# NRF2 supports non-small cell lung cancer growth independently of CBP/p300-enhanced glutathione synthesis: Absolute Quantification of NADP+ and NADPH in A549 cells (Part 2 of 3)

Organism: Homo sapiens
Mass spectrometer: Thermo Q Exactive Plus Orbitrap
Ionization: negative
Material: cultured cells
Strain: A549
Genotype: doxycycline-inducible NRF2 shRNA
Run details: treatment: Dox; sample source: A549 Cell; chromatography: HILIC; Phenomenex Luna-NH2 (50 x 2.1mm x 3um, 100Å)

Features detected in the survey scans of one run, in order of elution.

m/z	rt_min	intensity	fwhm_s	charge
364.961	3.34	6.2e4	4	-
173.958	3.34	9.8e5	2	-
135.971	3.34	1.7e5	18	-
99.926	3.34	6.2e4	10	-
282.958	3.35	1.5e5	5	-
240.871	3.35	6.3e4	4	-
286.912	3.35	1.6e5	2	-
135.046	3.35	1.1e5	8	-
194.906	3.36	9.7e5	3	-
121.030	3.36	6.8e5	8	1
208.935	3.36	5.1e5	13	-
179.035	3.36	4.4e5	5	-
272.884	3.36	2.7e5	2	-
147.030	3.36	2.3e5	2	-
195.906	3.36	1.5e5	2	-
179.056	3.36	1.4e5	3	-
193.050	3.36	1.0e5	2	-
260.893	3.36	8.0e4	3	-
223.025	3.36	8.0e4	9	-
144.046	3.36	7.1e4	2	-
112.938	3.36	1.5e6	1	-
82.954	3.36	1.3e6	5	-
133.015	3.36	9.5e5	3	-
306.077	3.36	6.4e5	2	1
84.952	3.36	4.8e5	5	-
195.051	3.36	2.7e5	2	-
207.030	3.36	1.7e5	13	-
195.030	3.36	1.4e5	4	-
176.896	3.36	1.1e5	2	-
193.014	3.36	1.0e5	8	-
102.028	3.36	9.2e4	2	-
305.045	3.36	8.2e4	3	-
209.046	3.36	6.4e4	3	-
200.987	3.37	1.7e6	6	1
330.902	3.37	1.7e6	1	-
353.049	3.37	1.3e6	2	1
235.914	3.37	8.7e5	1	1
348.913	3.37	7.9e5	1	-
390.869	3.37	7.8e5	1	1
372.858	3.37	6.5e5	1	1
408.879	3.37	5.3e5	1	-
236.910	3.37	4.8e5	1	-
253.924	3.37	4.3e5	1	-
73.030	3.37	4.3e5	4	-
270.935	3.37	3.9e5	1	-
346.056	3.37	3.4e5	3	1
426.890	3.37	3.1e5	1	-
295.880	3.37	3.1e5	1	-
313.891	3.37	3.0e5	1	-
254.921	3.37	2.9e5	1	-
486.857	3.37	2.5e5	1	-
378.098	3.37	2.2e5	2	-
88.988	3.37	1.8e5	1	-
468.846	3.37	1.7e5	1	-
167.002	3.37	1.3e5	6	-
216.903	3.37	1.2e5	1	-
221.046	3.37	1.0e5	3	-
564.834	3.37	9.5e4	1	-
311.169	3.37	7.0e4	6	-
168.991	3.37	7.0e4	2	-
163.025	3.37	6.7e4	4	-
345.088	3.37	6.2e4	2	-
261.008	3.37	1.0e5	2	-
228.921	3.37	7.2e4	1	-
291.084	3.37	6.7e4	1	-
274.873	3.38	1.9e5	3	-
256.918	3.38	1.0e5	7	-
242.991	3.38	7.9e4	1	-
266.968	3.38	7.2e4	4	-
412.857	3.38	6.8e4	2	-
576.806	3.38	6.1e4	5	-
451.026	3.38	1.0e5	2	-
61.021	3.39	8.2e4	5	-
394.847	3.40	8.3e5	8	1
352.891	3.40	6.0e5	8	-
237.903	3.40	3.6e5	9	-
474.813	3.40	2.3e5	7	-
114.933	3.40	2.1e5	4	-
179.976	3.40	1.9e5	9	-
375.847	3.40	1.3e5	5	-
112.004	3.40	1.0e5	3	-
652.801	3.40	9.2e4	7	-
604.071	3.40	7.1e4	3	-
68.014	3.40	7.5e4	4	-
162.894	3.40	6.6e4	4	-
294.906	3.41	9.0e4	8	-
140.977	3.41	8.8e4	8	-
728.796	3.41	7.9e4	6	-
412.884	3.42	9.5e5	6	-
330.871	3.42	8.1e5	7	-
164.957	3.42	8.0e5	10	-
196.951	3.42	7.7e5	7	-
336.888	3.42	6.8e5	8	-
198.918	3.42	6.2e5	8	-
260.976	3.42	5.7e5	13	1
175.947	3.42	5.6e5	10	-
428.848	3.42	4.9e5	7	-
298.932	3.42	4.5e5	9	-
434.866	3.42	3.6e5	7	-
432.857	3.42	2.6e5	7	-
526.826	3.42	2.4e5	6	-
512.824	3.42	2.2e5	6	-
646.785	3.42	1.4e5	6	-
278.899	3.42	1.2e5	8	-
472.811	3.42	9.9e4	10	-
514.780	3.42	9.5e4	6	-
218.933	3.42	7.6e4	8	-
390.901	3.42	9.4e5	6	-
158.926	3.42	8.3e5	7	-
312.860	3.42	7.8e5	7	-
414.847	3.42	4.9e5	7	-
318.877	3.42	3.3e5	8	-
336.962	3.42	2.7e5	15	-
532.842	3.42	2.7e5	6	-
238.900	3.42	2.6e5	9	-
256.894	3.42	2.4e5	7	-
454.814	3.42	2.2e5	8	-
297.869	3.42	2.1e5	9	-
79.958	3.42	1.8e5	7	-
624.802	3.42	1.8e5	5	-
276.895	3.42	1.8e5	7	-
456.848	3.42	1.5e5	9	-
298.866	3.42	1.4e5	5	-
180.977	3.42	1.2e5	9	-
218.892	3.42	1.2e5	9	-
316.869	3.42	1.2e5	7	-
294.849	3.42	1.1e5	6	-
570.789	3.42	1.1e5	9	-
298.964	3.42	9.3e4	5	-
416.829	3.42	7.4e4	3	-
284.916	3.42	7.3e4	5	-
750.778	3.42	6.1e4	2	-
608.838	3.43	7.1e4	5	-
98.956	3.43	2.5e5	7	-
195.951	3.44	1.4e5	7	-
61.018	3.44	1.9e6	1	-
80.964	3.44	9.4e5	3	-
96.967	3.44	8.4e5	8	-
488.878	3.44	1.2e5	4	-
589.813	3.44	6.3e4	4	-
274.904	3.45	1.8e6	8	-
96.967	3.45	7.8e5	6	-
197.895	3.45	3.7e5	6	1
294.928	3.45	3.1e5	6	-
510.860	3.45	2.3e5	6	-
374.918	3.45	1.9e5	10	-
630.819	3.45	1.6e5	6	-
232.903	3.45	1.5e5	7	-
176.928	3.45	1.1e5	4	-
270.065	3.45	8.9e4	5	-
293.928	3.45	7.9e4	7	-
356.862	3.45	6.9e4	7	-
80.964	3.45	1.0e6	3	-
179.885	3.45	1.8e5	6	-
214.883	3.45	1.1e5	7	-
258.952	3.45	9.0e4	9	-
176.890	3.45	7.7e4	5	-
300.866	3.45	7.6e4	7	-
256.950	3.45	7.6e4	10	-
316.831	3.45	6.6e4	8	-
78.962	3.46	8.5e5	3	-
236.949	3.46	6.2e5	10	1
194.901	3.46	1.8e5	6	-
554.824	3.46	9.9e4	8	-
178.885	3.46	1.6e6	6	-
194.939	3.46	7.3e5	5	-
426.013	3.46	4.8e5	3	1
334.842	3.46	1.8e5	9	-
354.839	3.46	1.7e5	3	-
436.802	3.46	1.2e5	8	-
198.894	3.46	1.1e5	6	-
744.761	3.46	7.5e4	6	-
240.944	3.47	3.4e5	10	-
548.808	3.47	1.7e5	7	-
450.830	3.47	3.6e5	8	-
238.982	3.47	9.8e4	11	-
376.836	3.47	7.0e4	3	-
638.802	3.47	6.3e4	6	-
256.910	3.48	1.7e5	9	-
191.020	3.48	1.3e5	10	-
335.880	3.48	1.1e5	8	-
296.886	3.49	4.8e5	10	-
93.035	3.49	1.1e5	10	-
246.960	3.49	9.9e4	12	-
472.825	3.49	8.4e4	3	-
390.883	3.49	7.2e4	10	-
512.792	3.49	6.7e4	6	-
60.020	3.49	6.5e4	8	-
336.878	3.49	1.2e5	14	-
262.925	3.49	9.8e4	14	-
238.907	3.49	9.4e4	3	-
272.915	3.49	8.2e4	12	-
255.913	3.50	1.8e5	9	-
374.847	3.51	8.4e5	9	-
392.858	3.51	3.7e5	9	1
332.891	3.51	2.9e5	9	-
350.901	3.51	2.8e5	2	-
272.924	3.51	2.8e5	10	-
434.814	3.51	2.3e5	5	-
352.851	3.51	2.1e5	4	-
